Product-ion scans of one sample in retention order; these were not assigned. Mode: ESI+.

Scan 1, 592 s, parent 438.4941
81.0728:5 87.0450:15 98.9837:100 116.9937:24 125.9379:5 147.1145:3 177.1587:8 204.9834:4 210.0634:4 242.2868:7 279.1519:5 315.1278:5 354.9712:5 356.7503:5 371.1220:4 379.2180:5 383.7068:4 421.3047:3 422.6924:6 435.7075:5 436.2308:4 436.3375:3

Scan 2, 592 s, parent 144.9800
121.9653:100 131.9601:11 144.9812:22

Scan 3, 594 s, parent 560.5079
89.0615:44 123.0500:44 128.0551:52 134.9984:48 171.1451:77 203.0608:58 264.2749:62 282.2821:48 310.0229:44 412.2580:50 435.3662:44 442.9526:50 457.2787:58 479.3247:94 499.2683:85 504.3441:48 515.3065:60 516.3113:100 520.2730:69 542.1768:71 558.5722:69 558.5992:54

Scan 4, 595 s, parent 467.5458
85.0985:43 87.0448:86 89.0581:98 177.1097:57 181.1032:59 228.2085:59 242.2685:40 284.8171:45 285.1728:100 320.9794:38 331.1439:67 347.2120:69 393.3448:48 407.3112:38 408.3277:50 433.9309:64 463.7802:52 464.5339:79 465.0011:40 465.7117:43 465.8323:52 465.9786:48

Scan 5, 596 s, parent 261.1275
90.9749:54 177.0785:46 192.0196:100 203.0615:44

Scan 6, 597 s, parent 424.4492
90.9743:5 137.0295:5 148.0083:5 162.9937:5 171.1438:4 175.0285:4 220.9668:4 242.2976:4 250.1196:5 254.0516:4 255.1348:4 293.2810:3 305.1421:3 313.3691:5 354.9593:3 365.0567:4 377.3281:3 387.7730:5 408.3101:4 422.0508:4 422.2249:4 424.4532:100

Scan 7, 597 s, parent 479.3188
90.9781:2 98.9861:6 107.9665:3 116.9940:2 190.8990:2 256.3013:1 267.1675:2 277.1102:2 286.2188:1 301.1500:2 311.1083:2 330.1542:2 341.1987:2 345.0537:3 417.2427:2 435.3516:2 453.2959:2 463.3571:2 465.2316:2 473.3538:1 479.3224:100

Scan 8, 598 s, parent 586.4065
90.9722:5 147.0186:7 193.1913:6 211.1678:6 314.1877:5 371.2583:6 375.1996:9 408.9553:9 440.0189:10 465.2400:6 466.2268:6 526.1683:6 529.4329:8 543.0233:6 544.1813:8 563.3943:10 566.5571:9 583.2603:9 583.4645:7 584.4616:6 584.8910:8 586.4073:100

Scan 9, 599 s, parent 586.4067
80.9474:6 117.0928:8 132.0134:8 139.0703:8 157.1140:9 168.0383:6 172.0840:8 227.2009:9 265.1149:5 269.9307:6 356.3323:8 439.7955:6 491.9082:6 493.3370:6 542.9841:6 566.5595:7 582.8170:6 582.8804:6 583.2820:6 583.3666:15 583.8917:6 586.4042:100

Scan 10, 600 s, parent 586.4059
170.0275:4 207.0551:3 244.2021:3 283.2550:3 288.9338:3 311.3051:5 312.2969:3 319.2159:4 346.9817:3 415.1538:3 450.9922:3 515.0185:5 517.0905:3 565.3837:3 582.8619:5 583.2648:3 583.3912:8 583.5186:3 583.8220:3 583.8831:5 584.4047:3 586.4052:100

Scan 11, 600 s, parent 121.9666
121.9654:100 122.0728:7 122.0971:6

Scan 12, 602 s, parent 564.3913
90.9768:8 164.9190:11 242.8466:10 249.0758:9 255.2337:12 256.2331:8 264.2694:10 280.3073:9 282.2772:15 284.2582:11 310.3068:14 311.3134:8 326.8689:8 327.3340:11 515.3234:13 546.5331:14 561.2785:19 561.3264:100 561.3876:21 561.5157:14 562.3375:35 564.3898:64

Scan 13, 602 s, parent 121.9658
81.0353:2 90.9334:2 103.9491:2 105.0717:1 121.9652:100

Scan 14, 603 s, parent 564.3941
139.0771:9 282.2788:16 309.3213:7 310.3147:17 327.3504:8 328.9624:7 357.1981:7 418.9783:8 428.9895:9 429.0315:9 439.0233:7 479.3269:18 515.3184:9 518.9157:8 522.9796:9 560.5364:8 561.3215:62 561.3950:25 562.1984:8 562.3399:36 562.4327:11 564.3938:100

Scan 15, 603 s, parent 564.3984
90.9457:9 90.9770:8 124.0840:8 125.0779:7 126.0661:9 207.1925:8 226.9345:8 282.2769:17 283.2866:8 284.0828:7 292.3021:10 310.3100:10 396.9991:8 443.3107:7 479.3172:8 495.3040:7 515.3137:13 561.1891:9 561.2716:8 561.3256:81 562.3165:21 564.3988:100

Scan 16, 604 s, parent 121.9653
107.0600:3 121.9658:100

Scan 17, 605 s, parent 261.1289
126.0277:11 156.9872:7 160.0780:4 259.1144:4 261.1283:100

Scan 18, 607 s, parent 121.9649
80.9300:1 80.9407:1 83.0590:1 95.0605:1 121.9656:100

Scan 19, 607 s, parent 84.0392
80.9523:100

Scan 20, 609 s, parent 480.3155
107.9630:62 124.9362:50 147.0136:55 220.9454:42 273.0810:40 285.2672:32 311.1338:100 315.1650:30 329.1536:32 337.1637:32 392.2492:27 413.0182:35 419.2280:37 465.3806:52 475.5412:38 477.2721:43 478.3999:32 478.4414:28 478.4901:33 478.5361:27

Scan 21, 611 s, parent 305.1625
152.0186:40 169.0348:50 190.0140:68 191.0107:40 212.2040:86 212.2349:100 261.0269:56 283.0484:42 303.1541:74 303.3098:34

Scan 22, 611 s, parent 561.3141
136.1210:6 168.0316:7 232.8621:5 256.1095:5 299.3148:5 310.3116:4 327.3351:4 332.2308:7 333.9154:4 392.1676:5 393.1228:4 424.2150:4 458.3016:7 460.0038:4 492.9937:5 515.3150:16 516.3253:11 520.2591:4 530.7995:4 543.3901:4 559.3801:100 559.5174:37

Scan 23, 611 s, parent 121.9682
98.9493:2 121.9652:100

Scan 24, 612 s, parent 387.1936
87.0419:4 132.9796:4 209.0856:5 216.9156:7 309.1905:3 318.9843:4 341.2034:13 347.0175:4 385.2574:29 385.2949:28 387.1991:100

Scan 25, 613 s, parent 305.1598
92.0580:8 104.0068:8 146.0680:8 168.0338:6 169.0428:6 170.0295:10 199.0851:8 212.2408:18 226.0676:6 258.0028:11 288.2273:5 303.1459:10 303.1735:5 305.1567:100

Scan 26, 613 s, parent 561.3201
90.9752:8 121.0990:11 126.0641:7 158.9642:19 177.0764:8 191.0117:7 256.1709:7 282.2833:11 288.8708:8 325.1338:7 348.0205:7 351.2013:7 446.7792:7 457.2856:20 458.2761:7 478.8577:7 495.0157:7 515.3298:10 559.3834:100 559.4645:20 559.5124:39 561.3254:100

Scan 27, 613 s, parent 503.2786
135.0585:7 168.0341:7 211.0376:7 221.1365:5 247.9613:5 250.9854:5 283.1519:5 336.1961:5 337.1343:5 337.1793:7 370.2892:7 373.8983:5 376.9921:6 437.1786:13 457.2755:10 473.1644:8 500.3253:7 501.1994:6 501.2498:5 501.3407:24 501.3971:7 503.2820:100

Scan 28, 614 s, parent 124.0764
80.0485:53 83.0616:55 84.0559:100 85.0408:47 107.0626:42

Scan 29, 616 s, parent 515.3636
161.0336:81 224.0848:43 306.9293:89 380.0011:92 402.9320:54 422.1984:54 444.1671:59 448.9836:68 453.3574:89 467.1938:54 469.0842:49 469.3101:92 471.3418:100 473.0081:46 497.1835:62 513.3674:73 513.4308:51 513.4633:97

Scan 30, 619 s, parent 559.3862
87.0421:7 89.0601:6 117.1034:8 158.9587:7 162.9955:7 167.0619:5 207.9444:6 226.9467:15 233.1573:6 337.2140:5 425.2037:7 449.8620:5 455.3576:5 457.2843:5 461.4568:7 465.2527:5 503.3307:7 515.0067:8 515.3010:5 550.3973:5 556.3764:7 559.3828:100

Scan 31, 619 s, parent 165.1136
83.0603:27 123.0897:16 124.0867:100 148.0833:31 150.0655:17 165.1106:52

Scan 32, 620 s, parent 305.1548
90.9746:5 91.0554:7 104.9895:6 113.0627:5 154.1238:7 155.9630:7 190.0192:21 212.2081:7 212.2380:13 213.2411:12 236.9904:5 237.0449:7 258.0013:5 264.0414:5 303.3153:9 305.1535:100

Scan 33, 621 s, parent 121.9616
103.9577:6 121.9652:100

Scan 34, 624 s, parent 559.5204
109.1005:4 124.0886:3 206.1373:7 226.9504:4 235.1552:3 357.2482:4 358.2067:4 369.2622:5 393.2284:3 437.1470:3 457.2826:4 480.3350:3 490.0209:3 515.2792:3 516.3330:4 519.0025:3 519.2548:3 557.2704:5 557.3600:3 557.4045:4 558.0182:3 559.5187:100

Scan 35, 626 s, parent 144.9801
121.9653:100 131.9603:11 144.9809:25

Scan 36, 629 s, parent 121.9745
79.5025:71 90.2240:100

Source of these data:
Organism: Homo sapiens
Mass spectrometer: maXis impact HD
Method: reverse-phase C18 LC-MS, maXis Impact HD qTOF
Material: stool (fecal swab)
Extract: 90% ethanol-water
Dataset: American Gut Phase 1 - Metabolomics
Tags: human, stool, fecal, metabolome
Accession: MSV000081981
